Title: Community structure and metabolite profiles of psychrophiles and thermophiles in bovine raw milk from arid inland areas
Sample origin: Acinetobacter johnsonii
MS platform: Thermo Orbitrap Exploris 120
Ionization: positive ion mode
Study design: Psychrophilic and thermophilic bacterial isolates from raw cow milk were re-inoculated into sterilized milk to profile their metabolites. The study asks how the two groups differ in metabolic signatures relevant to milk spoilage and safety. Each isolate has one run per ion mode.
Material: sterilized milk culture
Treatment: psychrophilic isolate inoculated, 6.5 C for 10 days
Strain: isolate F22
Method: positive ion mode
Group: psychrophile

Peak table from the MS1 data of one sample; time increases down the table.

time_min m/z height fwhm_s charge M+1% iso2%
0.89 186.993 1.2e5 12 - - -
0.89 199.157 1.0e5 2 - - -
0.89 123.056 8.9e4 3 - - -
0.89 149.961 6.4e4 16 - - -
0.89 682.178 5.8e4 2 - - -
0.89 178.087 5.6e4 2 - - -
0.89 162.949 4.8e4 4 - - -
0.89 102.509 4.6e4 4 - - -
0.89 141.955 4.6e4 2 - - -
0.89 585.376 4.4e4 2 - - -
0.89 684.174 4.3e4 2 - - -
0.89 224.949 4.2e4 2 - - -
0.89 185.093 4.0e4 15 - - -
0.89 406.786 4.0e4 2 - - -
0.89 205.972 3.6e4 3 - - -
0.89 384.773 3.0e5 3 2 44 -
0.89 485.360 2.9e5 3 1 30 -
0.89 195.122 1.7e5 3 - - -
0.89 441.334 1.3e5 2 1 28 -
0.89 271.179 8.9e4 3 - - -
0.89 358.114 8.0e4 2 - - -
0.89 266.200 7.9e4 3 - - -
0.89 275.890 7.8e4 3 - - -
0.89 315.707 7.5e4 3 - - -
0.89 308.880 6.6e4 3 - - -
0.89 529.386 6.3e4 2 - - -
0.89 318.909 5.5e4 3 - - -
0.89 200.165 5.3e4 2 - - -
0.89 238.144 4.6e4 3 - - -
0.89 172.153 4.3e4 5 - - -
0.89 295.228 3.7e4 6 - - -
0.90 214.004 2.9e5 8 - - -
0.90 303.885 2.5e5 3 - - -
0.90 169.978 2.3e5 14 - - -
0.90 236.129 1.0e5 4 - - -
0.90 173.977 9.7e4 4 - - -
0.90 124.956 9.0e4 5 - - -
0.90 304.893 8.5e4 3 - - -
0.90 279.194 6.7e4 3 - - -
0.90 594.160 4.1e4 11 - - -
0.90 295.853 3.9e4 5 - - -
0.90 346.223 2.2e5 5 - - -
0.90 168.983 1.8e5 10 - - -
0.90 146.962 1.1e5 15 - - -
0.90 110.522 7.8e4 13 - - -
0.90 185.115 6.4e4 3 - - -
0.90 135.993 6.4e4 4 - - -
0.90 296.862 4.8e4 4 - - -
0.90 188.993 4.8e4 5 - - -
0.90 155.004 4.8e4 7 - - -
0.90 271.228 4.8e4 6 - - -
0.90 287.210 4.2e4 3 - - -
0.90 133.106 3.6e4 4 - - -
0.90 145.990 1.6e5 9 - - -
0.90 176.014 1.1e5 148 - - -
0.90 131.951 1.1e5 15 - - -
0.90 102.034 1.0e5 4 - - -
0.90 151.097 8.9e4 4 - - -
0.90 300.200 7.3e4 4 - - -
0.90 339.346 4.3e4 12 - - -
0.91 192.139 2.4e5 3 1 17 -
0.91 301.142 1.7e5 15 - - -
0.91 149.956 1.3e5 3 - - -
0.91 111.985 8.6e4 16 - - -
0.91 124.977 6.7e4 6 - - -
0.91 289.905 6.4e4 3 - - -
0.91 163.133 5.8e4 163 - - -
0.91 347.227 4.4e4 4 - - -
0.92 128.951 3.1e5 16 - - -
0.92 128.987 7.6e4 9 - - -
0.92 169.006 7.4e4 7 - - -
0.92 106.520 4.4e4 5 - - -
0.92 187.127 3.8e4 7 - - -
0.92 160.987 3.6e4 6 - - -
0.92 141.984 9.2e4 12 - - -
0.94 201.977 1.2e5 7 - - -
0.94 142.992 8.3e4 11 - - -
0.94 125.987 2.1e5 6 - - -
0.94 199.976 1.9e5 4 - - -
0.94 158.998 9.6e4 8 - - -
0.94 111.522 8.1e4 12 - - -
0.94 140.988 7.2e4 10 - - -
0.94 114.964 7.0e4 29 - - -
0.95 112.018 3.4e5 12 - - -
0.95 184.003 5.2e4 4 - - -
0.95 176.960 6.5e4 6 - - -
0.95 258.171 4.8e4 9 - - -
0.95 210.010 4.0e4 10 - - -
0.96 186.009 9.8e4 12 - - -
0.96 134.040 8.8e4 7 - - -
0.96 158.949 5.5e4 4 - - -
0.96 102.034 1.0e5 8 - - -
0.96 180.990 6.8e4 93 - - -
0.96 203.971 4.1e4 5 - - -
0.97 120.024 1.8e5 13 - - -
0.97 193.990 6.6e4 21 - - -
0.97 101.012 4.1e4 6 - - -
0.98 143.040 1.9e5 10 - - -
0.98 102.013 7.2e4 3 - - -
0.98 157.974 4.7e4 26 - - -
0.98 144.983 2.7e5 19 - - -
0.98 113.017 6.5e4 13 - - -
0.99 162.993 1.1e5 13 - - -
1.01 184.026 6.0e4 7 - - -
1.01 159.014 1.8e5 7 - - -
1.01 181.033 7.6e4 6 - - -
1.03 183.029 4.6e4 8 - - -
1.04 180.034 7.8e4 7 - - -
1.05 144.998 1.6e5 8 - - -
1.05 169.014 3.8e4 6 - - -
1.05 166.019 5.4e4 9 - - -
1.05 170.011 5.0e4 7 - - -
1.06 112.018 2.4e5 4 - - -
1.07 172.993 1.4e5 9 - - -
1.07 196.009 1.4e5 7 - - -
1.07 154.982 4.6e4 9 - - -
1.07 167.018 5.0e4 7 - - -
1.08 287.890 4.8e4 11 - - -
1.09 115.964 2.1e5 13 - - -
1.10 111.969 1.7e5 114 - - -
1.10 178.123 7.9e4 5 - - -
1.10 275.890 7.3e4 13 - - -
1.11 276.898 1.7e5 30 - - -
1.11 306.893 4.4e4 5 - - -
1.11 125.987 1.9e5 7 - - -
1.11 303.885 1.7e5 7 - - -
1.11 304.893 1.4e5 15 - - -
1.11 142.959 4.4e4 4 - - -
1.11 185.984 3.7e4 19 - - -
1.12 200.996 3.9e4 26 - - -
1.12 192.160 3.8e4 3 - - -
1.12 139.964 1.2e5 23 - - -
1.12 163.123 4.1e4 3 - - -
1.13 115.964 2.2e5 3 - - -
1.13 163.941 8.5e4 60 - - -
1.13 222.113 2.8e5 5 1 12 -
1.13 334.114 1.6e5 2 - - -
1.13 259.895 1.1e5 22 - - -
1.13 203.179 4.9e4 3 - - -
1.13 165.055 4.5e4 2 - - -
1.13 242.892 4.5e4 3 - - -
1.13 112.967 4.1e4 23 - - -
1.13 286.718 3.7e4 2 - - -
1.14 158.154 3.9e5 2 1 10 -
1.14 247.167 3.1e5 2 1 12 -
1.14 128.951 2.7e5 2 - - -
1.14 151.097 2.6e5 2 - - -
1.14 164.973 2.2e5 2 - - -
1.14 122.097 2.1e5 2 - - -
1.14 162.972 1.9e5 2 - - -
1.14 182.082 1.9e5 2 - - -
1.14 140.988 1.9e5 2 - - -
1.14 352.125 1.7e5 2 1 13 -
1.14 521.337 1.7e5 2 1 23 29
1.14 139.051 1.6e5 2 - - -
1.14 204.967 1.3e5 95 - - -
1.14 385.344 1.2e5 2 1 37 -
1.14 125.071 1.1e5 3 - - -
1.14 123.056 1.0e5 3 - - -
1.14 128.071 9.8e4 69 - - -
1.14 230.983 9.3e4 2 - - -
1.14 102.091 8.8e4 2 - - -
1.14 166.098 8.6e4 2 - - -
1.14 203.999 8.2e4 2 - - -
1.14 121.040 7.7e4 2 - - -
1.14 193.175 7.5e4 2 - - -
1.14 394.136 7.0e4 3 - - -
1.14 180.102 7.0e4 2 - - -
1.14 163.974 6.8e4 2 - - -
1.14 252.160 6.5e4 3 - - -
1.14 268.105 6.5e4 3 - - -
1.14 238.145 6.2e4 3 - - -
1.14 180.983 6.0e4 2 - - -
1.14 133.515 5.9e4 2 - - -
1.14 573.371 5.7e4 2 - - -
1.14 128.107 5.7e4 2 - - -
1.14 161.974 5.5e4 2 - - -
1.14 137.046 5.1e4 3 - - -
1.14 246.978 4.9e4 2 - - -
1.14 193.139 4.9e4 1 - - -
1.14 252.110 4.4e4 2 - - -
1.14 229.975 4.4e4 2 - - -
1.14 191.984 4.4e4 2 - - -
1.14 370.356 4.1e4 22 - - -
1.14 108.520 4.0e4 2 - - -
1.14 215.189 4.0e4 1 - - -
1.14 152.057 3.9e4 2 - - -
1.14 166.974 3.5e4 2 - - -
1.14 265.197 3.5e4 2 - - -
1.14 173.079 3.1e5 2 - - -
1.14 205.999 1.5e5 2 - - -
1.14 156.139 1.4e5 2 - - -
1.14 160.972 1.3e5 2 - - -
1.14 108.081 9.5e4 2 - - -
1.14 145.098 7.5e4 2 - - -
1.14 264.705 7.0e4 2 - - -
1.14 316.104 6.8e4 3 - - -
1.14 136.076 6.4e4 3 - - -
1.14 186.077 5.9e4 3 - - -
1.14 174.977 5.6e4 55 - - -
1.14 168.976 5.1e4 2 - - -
1.14 376.234 4.3e4 3 - - -
1.14 150.957 4.1e4 2 - - -
1.14 236.129 4.0e4 2 - - -
1.14 210.113 3.9e4 2 - - -
1.15 290.233 1.2e5 3 - - -
1.15 208.134 7.9e4 2 - - -
1.15 201.973 4.4e4 8 - - -
1.15 302.197 3.2e5 3 1 15 -
1.15 178.087 3.8e4 3 - - -
1.16 221.170 1.7e5 3 2 27 -
1.16 183.990 5.6e4 53 - - -
1.16 152.995 4.9e4 83 - - -
1.16 346.223 4.9e4 3 - - -
1.16 264.189 4.1e4 2 - - -
1.16 293.192 4.0e4 4 - - -
1.16 258.171 8.3e4 3 - - -
1.17 244.192 5.4e4 2 - - -
1.17 158.977 4.6e4 11 - - -
1.18 125.987 1.8e5 4 - - -
1.18 112.018 2.5e5 5 - - -
1.18 203.009 2.1e5 3 - - -
1.18 226.085 1.8e5 3 - - -
1.19 115.964 2.0e5 5 - - -
1.19 198.053 1.8e5 3 - - -
1.19 241.059 3.7e4 3 - - -
1.19 153.998 1.5e5 16 - - -
1.20 112.018 2.7e5 20 - - -
1.21 102.013 5.1e4 3 - - -
1.23 102.013 4.3e4 2 - - -
1.23 232.981 2.0e5 3 1 6 -
1.23 376.234 9.5e4 4 1 21 -
1.23 217.957 6.3e4 3 - - -
1.23 181.993 4.8e4 11 - - -
1.25 346.223 5.9e4 6 - - -
1.27 118.528 9.1e4 84 - - -
1.27 217.105 3.5e5 4 1 9 -
1.27 227.984 4.6e4 58 - - -
1.28 240.181 5.6e4 4 - - -
1.29 258.887 5.1e4 40 - - -
1.30 120.081 5.0e4 4 - - -
1.30 115.964 1.8e5 6 - - -
1.30 166.087 1.4e5 4 1 12 -
1.31 159.962 6.7e4 68 - - -
1.32 217.999 4.3e4 41 - - -
1.33 523.333 6.4e4 4 1 32 -
1.34 521.337 1.7e5 4 1 38 -
1.34 102.092 5.5e4 4 - - -
1.34 334.765 5.0e4 4 - - -
1.34 135.946 4.9e4 67 - - -
1.34 304.203 3.6e4 3 - - -
1.35 156.966 2.4e5 132 - - -
1.35 149.988 3.8e4 34 - - -
1.35 120.024 1.3e5 6 - - -
1.35 102.013 5.4e4 8 - - -
1.36 184.170 5.3e4 4 - - -
1.36 154.967 1.4e5 165 - - -
1.37 199.989 3.4e5 177 - - -
1.37 394.136 7.2e4 10 - - -
1.37 130.008 1.8e5 35 - - -
1.37 265.197 1.1e5 14 2 40 -
1.37 159.965 1.1e5 73 - - -
1.37 184.961 7.0e4 100 - - -
1.37 165.113 3.9e4 5 - - -
1.38 119.014 4.7e4 9 - - -
1.38 128.971 4.6e4 50 - - -
1.38 187.094 9.2e4 4 - - -
1.41 120.024 1.3e5 53 - - -
1.41 102.034 1.1e5 19 - - -
1.42 122.964 5.3e4 58 - - -
1.43 100.510 3.8e5 3 - - -
1.44 130.065 4.4e4 4 - - -
1.46 187.961 4.7e4 84 - - -
1.47 100.510 3.9e5 12 - - -
1.47 258.171 3.4e5 4 1 14 -
1.47 100.076 4.0e4 8 - - -
1.48 441.334 5.8e4 5 1 29 -
1.48 222.174 5.6e4 6 - - -
1.49 115.964 1.6e5 7 - - -
1.54 112.018 2.0e5 6 - - -
1.56 126.972 1.4e5 7 - - -
1.58 130.008 1.6e5 13 - - -
1.58 114.967 5.6e4 51 - - -
1.59 125.987 1.5e5 6 - - -
1.59 111.021 4.0e5 2 - - -
1.61 316.213 5.2e4 12 - - -
1.61 261.132 5.0e4 6 - - -
1.62 239.150 2.5e5 6 1 13 -
1.62 102.013 4.6e4 3 - - -
1.63 112.018 1.8e5 8 - - -
1.65 236.939 4.6e4 77 - - -
1.67 102.013 4.4e4 3 - - -
1.68 100.510 3.5e5 4 - - -
1.69 115.964 1.3e5 3 - - -
1.70 127.039 1.7e5 14 - - -
1.71 115.964 1.4e5 2 - - -
1.72 169.978 6.5e4 56 - - -
1.75 111.021 3.8e5 3 - - -
1.75 100.510 2.8e5 2 - - -
1.77 125.987 1.5e5 6 - - -
1.78 302.197 4.6e4 7 - - -
1.80 112.018 1.7e5 37 - - -
1.83 130.008 1.7e5 28 - - -
1.86 125.987 1.5e5 5 - - -
1.90 100.510 3.0e5 4 - - -
1.91 102.013 4.9e4 8 - - -
1.92 199.157 3.6e4 8 2 28 -
1.93 115.964 1.2e5 4 - - -
1.94 127.039 1.5e5 6 - - -
1.96 227.176 5.3e4 5 - - -
1.97 209.139 2.8e5 8 - - -
1.97 254.197 3.7e4 8 - - -
1.97 231.121 2.2e5 8 1 10 -
1.98 100.510 3.1e5 4 - - -
1.98 293.192 7.6e4 14 2 34 -
1.98 264.189 3.6e4 6 - - -
1.99 585.376 4.2e4 16 - - -
2.00 162.999 2.6e5 147 1 4 -
2.00 115.964 1.2e5 2 1 11 -
2.01 346.223 6.2e4 8 - - -
2.03 100.510 2.8e5 4 - - -
2.04 265.699 9.6e4 12 - - -
2.06 111.020 3.9e5 6 - - -
2.07 265.197 2.6e5 13 - - -
2.07 167.978 1.7e5 147 - - -
2.08 111.021 3.5e5 4 - - -
2.13 130.008 1.6e5 6 - - -
2.14 127.039 1.7e5 11 - - -
2.14 115.964 1.4e5 5 - - -
2.15 190.994 1.8e5 154 - - -
2.15 125.987 1.6e5 22 - - -
2.15 201.046 4.4e4 5 - - -
2.15 436.343 4.0e4 106 - - -
2.16 126.972 1.3e5 83 - - -
2.17 100.510 3.3e5 6 - - -
2.17 324.218 5.7e4 117 1 24 -
2.20 139.983 3.3e5 130 - - -
2.20 115.964 1.1e5 2 - - -
2.21 127.039 1.5e5 3 - - -
2.21 102.013 5.0e4 10 - - -
2.23 114.066 1.0e5 38 - - -
2.24 100.510 2.9e5 2 - - -
2.25 125.987 1.5e5 3 - - -
2.27 127.039 1.7e5 4 - - -
2.27 111.021 3.4e5 7 - - -
2.27 120.024 1.1e5 2 - - -
2.30 125.987 1.6e5 1 - - -
2.32 125.987 1.5e5 3 - - -
2.32 115.964 1.1e5 2 - - -
2.32 102.013 4.3e4 9 - - -
2.33 130.050 1.1e5 3 - - -
2.35 117.935 4.8e4 76 - - -
2.36 115.964 1.2e5 5 - - -
2.37 100.510 2.9e5 8 - - -
2.38 316.213 2.3e5 10 1 21 -
2.39 111.020 3.1e5 2 - - -
2.39 300.202 8.5e4 8 - - -
2.40 283.176 1.1e5 7 1 16 -
2.40 125.987 1.4e5 7 - - -
2.41 100.510 2.8e5 15 - - -
2.43 192.077 4.7e4 6 - - -
2.45 102.013 3.9e4 3 - - -
2.45 111.021 3.2e5 4 - - -
2.50 125.987 1.4e5 9 - - -
2.50 115.964 1.1e5 2 - - -
2.50 111.021 3.0e5 2 - - -
2.52 102.013 4.2e4 15 - - -
2.53 115.964 1.1e5 3 - - -
2.53 111.021 2.8e5 2 - - -
2.56 120.024 1.1e5 26 - - -
2.56 390.250 4.5e4 9 - - -
2.59 124.087 1.0e5 40 - - -
2.68 111.021 3.2e5 8 - - -
2.70 124.087 1.0e5 22 1 9 -
2.70 115.964 1.0e5 7 - - -
2.70 114.967 4.4e4 76 - - -
2.73 115.095 2.1e5 6 - - -
2.73 100.510 2.4e5 2 - - -
2.74 115.964 1.0e5 3 - - -
2.74 344.208 4.6e4 12 - - -
2.76 102.013 3.8e4 3 - - -
2.77 100.510 2.4e5 10 - - -
2.78 102.013 3.8e4 3 - - -
2.79 115.964 9.6e4 1 - - -
2.80 111.021 2.9e5 3 - - -
2.83 120.024 1.0e5 2 - - -
2.83 102.013 3.6e4 6 - - -
2.84 169.978 5.0e4 22 - - -
2.86 115.964 9.7e4 6 - - -
2.90 243.184 4.4e4 18 - - -
2.91 111.021 2.9e5 6 - - -
2.92 115.964 8.8e4 2 - - -
2.93 100.510 2.3e5 1 - - -
2.94 127.039 1.5e5 4 - - -
2.96 115.964 1.0e5 2 - - -
2.98 111.021 2.7e5 2 - - -
2.98 115.964 9.7e4 5 - - -
2.99 102.013 3.6e4 6 - - -
2.99 253.165 8.8e4 12 - - -
3.00 127.039 1.7e5 4 - - -
